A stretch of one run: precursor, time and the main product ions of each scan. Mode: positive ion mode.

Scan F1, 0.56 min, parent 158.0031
78.997:23 97.008:50 106.992:100 111.968:3 125.003:96 158.003:3

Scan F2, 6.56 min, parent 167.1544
84.960:100 102.970:22 120.981:10 125.071:2 125.986:4 143.997:6 167.154:26

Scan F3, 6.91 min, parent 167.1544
84.960:100 102.970:21 120.981:10 125.071:2 125.986:4 143.997:6 167.154:27

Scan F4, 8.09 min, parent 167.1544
84.960:100 102.970:20 120.981:9 125.986:4 143.997:6 167.154:31

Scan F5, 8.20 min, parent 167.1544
84.960:100 102.970:22 120.981:10 125.986:4 143.997:6 167.154:29

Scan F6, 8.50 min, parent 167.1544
84.960:100 102.970:23 120.981:11 125.986:4 143.997:6 167.154:31

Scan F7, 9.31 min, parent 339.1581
91.054:3 93.070:3 95.086:4 97.065:3 105.034:4 121.101:4 128.053:2 128.911:3 133.102:5 142.939:88 145.102:3 159.081:3 201.093:3 242.091:3 264.080:8 277.216:18 279.102:13 280.932:3 294.243:8 324.153:5 326.969:3 339.163:100

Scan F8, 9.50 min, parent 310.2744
79.054:30 81.070:100 85.065:20 93.070:51 95.086:79 97.102:20 99.081:22 105.070:21 107.086:52 109.101:53 121.101:39 123.117:25 124.112:31 135.117:34 147.117:20 149.133:22 163.149:26 177.164:23 243.212:20 260.239:21 261.222:50 278.248:88

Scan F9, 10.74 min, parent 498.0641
89.060:100 98.071:57 105.034:37 109.101:33 117.091:48 131.071:55 133.064:48 133.086:92 220.244:25 384.242:32 498.069:39

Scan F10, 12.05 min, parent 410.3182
227.107:14 283.170:35 298.193:8 339.232:100 354.256:54 395.295:74 410.318:69

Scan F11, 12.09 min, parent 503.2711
197.115:10 423.345:96 503.272:100

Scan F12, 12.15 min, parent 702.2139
91.057:76 149.045:17 167.056:26 223.064:45 225.043:34 227.022:9 268.979:17 281.050:12 283.031:6 285.010:62 297.082:7 299.062:73 303.021:7 324.986:5 341.018:7 342.997:8 355.070:100 359.029:72 371.102:30 373.081:11 429.089:32 445.121:7

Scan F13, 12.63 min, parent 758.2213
91.057:33 149.045:20 167.056:34 221.085:11 223.063:2 225.043:18 227.023:5 239.096:25 281.051:15 285.010:9 299.062:100 324.987:2 341.019:4 342.998:4 344.977:16 355.071:14 359.029:40 408.748:2 415.035:13 429.089:11 501.988:2 503.109:7

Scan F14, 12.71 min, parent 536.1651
91.057:11 149.045:21 167.056:27 221.085:4 223.063:4 225.044:5 239.095:7 281.051:15 283.031:9 299.062:100 344.977:16 359.030:8 415.038:14 503.108:4

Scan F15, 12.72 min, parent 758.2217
91.057:32 149.045:23 167.056:31 221.085:12 225.043:20 227.022:5 239.095:24 281.051:17 283.031:4 285.010:9 299.062:100 324.986:3 341.019:6 342.998:4 344.977:13 355.070:15 359.029:38 415.037:14 429.089:13 503.107:6

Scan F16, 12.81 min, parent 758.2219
91.057:30 149.045:22 167.056:31 221.084:10 225.043:20 227.022:4 239.095:21 281.051:13 283.030:7 285.010:7 299.062:100 324.986:3 341.018:4 342.998:4 344.977:13 355.070:14 359.029:32 415.036:13 429.089:12 503.107:5

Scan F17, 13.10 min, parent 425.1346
80.948:15 89.060:5 90.977:12 91.886:5 93.071:5 146.158:5 275.265:5 357.147:100 380.388:8 414.149:5

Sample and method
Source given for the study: environmental samples
Mass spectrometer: Q Exactive
Study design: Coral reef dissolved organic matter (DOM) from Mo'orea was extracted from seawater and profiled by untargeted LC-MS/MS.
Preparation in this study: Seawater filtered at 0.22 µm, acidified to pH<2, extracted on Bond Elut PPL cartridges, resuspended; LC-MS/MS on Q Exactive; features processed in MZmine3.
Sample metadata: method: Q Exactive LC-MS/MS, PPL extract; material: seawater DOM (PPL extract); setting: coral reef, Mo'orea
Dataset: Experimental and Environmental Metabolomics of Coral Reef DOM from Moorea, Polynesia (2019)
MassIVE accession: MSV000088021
